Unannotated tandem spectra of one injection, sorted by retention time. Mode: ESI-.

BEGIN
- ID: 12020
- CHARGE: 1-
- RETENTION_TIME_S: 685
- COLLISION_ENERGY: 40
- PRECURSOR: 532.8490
#peak_mz,intensity [%]
78.9577,20
100.9326,3
110.9840,2
115.9193,9
130.9428,6
140.0107,4
146.9601,3
152.9932,3
164.9265,3
167.0110,4
174.9541,3
196.0373,6
214.0477,3
227.2019,4
248.9016,5
260.9007,7
267.2327,100
268.2353,10
328.8896,6
464.2780,54
465.2806,11
END

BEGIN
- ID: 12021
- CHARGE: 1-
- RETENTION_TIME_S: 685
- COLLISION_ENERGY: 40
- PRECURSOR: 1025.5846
#peak_mz,intensity [%]
78.9577,70
96.9684,8
122.0007,3
146.9600,3
152.9947,100
174.9554,7
218.1442,18
218.1714,13
253.2166,6
267.2325,52
304.9116,3
413.3320,3
421.2346,4
456.8244,3
496.1894,3
545.4945,3
560.3003,25
603.3408,3
993.5743,6
1025.5905,26
END

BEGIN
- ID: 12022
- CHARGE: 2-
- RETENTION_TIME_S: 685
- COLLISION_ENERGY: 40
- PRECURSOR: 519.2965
#peak_mz,intensity [%]
78.9578,96
110.9750,9
110.9839,27
134.0459,11
136.9306,18
150.9528,13
152.9946,33
164.9257,19
167.0105,59
174.9549,11
178.9479,34
194.9357,10
217.6313,77
246.9353,15
250.9639,12
253.2159,15
254.2198,20
267.2327,100
268.9755,8
281.2484,12
283.2546,16
295.2628,8
303.4504,8
387.1609,50
451.2703,35
473.2016,8
519.2953,16
771.3680,10
END

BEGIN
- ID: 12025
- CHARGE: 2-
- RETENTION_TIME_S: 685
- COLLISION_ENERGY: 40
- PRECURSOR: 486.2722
#peak_mz,intensity [%]
70.5008,7
78.9581,14
112.9822,7
146.9601,16
152.9946,21
162.8486,8
174.9551,24
192.8386,8
207.5446,7
217.7986,100
227.2012,44
232.9840,8
255.2327,39
303.4200,9
303.4641,10
304.9144,15
312.9004,7
486.2733,21
541.4481,9
775.8387,10
793.1483,11
END

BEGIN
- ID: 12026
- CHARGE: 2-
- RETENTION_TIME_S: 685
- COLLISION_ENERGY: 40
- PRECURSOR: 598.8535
#peak_mz,intensity [%]
146.9599,32
152.9946,36
174.9547,100
203.9208,11
215.1086,13
217.7407,21
217.7838,55
217.8287,12
224.8580,18
224.8791,17
227.2008,35
242.9427,28
267.2324,29
279.2332,20
307.8009,14
310.9329,14
314.5592,12
378.9186,17
858.1432,13
END

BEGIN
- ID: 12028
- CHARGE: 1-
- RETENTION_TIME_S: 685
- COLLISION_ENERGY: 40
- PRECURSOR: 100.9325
#peak_mz,intensity [%]
85.9999,3
100.9324,100
END

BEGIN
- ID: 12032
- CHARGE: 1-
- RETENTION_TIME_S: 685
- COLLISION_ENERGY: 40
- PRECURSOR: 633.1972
#peak_mz,intensity [%]
74.9836,12
78.9577,56
110.9839,34
130.9834,13
136.9314,17
146.9599,58
152.9942,19
164.9260,30
167.0102,45
174.9551,67
227.2014,100
231.1482,13
255.2325,43
304.9145,45
336.9596,21
387.1643,30
434.8714,46
519.2059,54
587.1883,17
613.4081,14
END

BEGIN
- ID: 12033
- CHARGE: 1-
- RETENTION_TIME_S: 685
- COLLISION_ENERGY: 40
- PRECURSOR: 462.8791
#peak_mz,intensity [%]
78.9577,29
102.9472,18
110.9840,11
111.0518,8
146.9604,16
152.9950,17
172.1657,8
174.9546,23
190.9279,8
219.1793,59
227.2012,100
242.9459,8
267.2328,69
279.2302,7
294.2518,19
295.2636,67
357.3456,7
395.2195,36
END

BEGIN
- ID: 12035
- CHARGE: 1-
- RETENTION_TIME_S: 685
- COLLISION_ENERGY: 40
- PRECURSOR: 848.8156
#peak_mz,intensity [%]
78.9578,6
146.9599,42
174.9550,100
263.0450,6
304.9140,63
372.9006,22
376.4408,6
440.8861,32
508.8762,11
629.6274,5
END

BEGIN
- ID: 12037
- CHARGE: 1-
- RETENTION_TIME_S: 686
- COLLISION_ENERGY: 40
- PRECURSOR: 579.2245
#peak_mz,intensity [%]
78.9577,100
102.9555,46
112.9846,21
134.8318,13
136.9309,20
146.9603,37
152.9946,44
164.9260,55
167.0106,46
174.9543,80
176.9596,28
180.9211,16
194.9378,17
217.8434,52
217.8805,20
224.8643,18
238.9301,18
253.2193,13
254.9598,37
267.2338,15
268.9751,39
279.2317,28
304.9145,45
306.9190,67
401.1790,41
533.2193,92
540.0074,14
END

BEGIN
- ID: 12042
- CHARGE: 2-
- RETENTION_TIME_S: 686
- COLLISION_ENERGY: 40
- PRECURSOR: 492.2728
#peak_mz,intensity [%]
78.9577,23
140.0094,4
152.9946,51
158.9758,4
174.9557,6
196.0356,5
218.2999,13
227.2010,78
228.2029,3
256.2337,3
267.2327,100
267.2639,2
268.2359,6
288.9366,9
295.2638,29
424.2468,16
492.2693,66
603.3376,3
717.3138,6
757.3344,4
END

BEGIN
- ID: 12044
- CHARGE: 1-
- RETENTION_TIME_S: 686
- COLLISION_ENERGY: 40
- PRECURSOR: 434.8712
#peak_mz,intensity [%]
78.9578,6
110.9840,5
146.9604,3
167.0104,5
174.9552,5
185.0210,3
267.2329,100
304.9135,4
END

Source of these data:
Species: Edwardsiella tarda
Instrument: Agilent 6470A
Run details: material: Bacterial cells; treatment: control (no arginine); medium: M9 minimal medium; strain: ATCC 15947; time: 5 h; chromatography: Normal phase; Agilent ZORBAX Eclipse Plus C18 (100 x 2.1 mm, 3.5 µm)
Dataset: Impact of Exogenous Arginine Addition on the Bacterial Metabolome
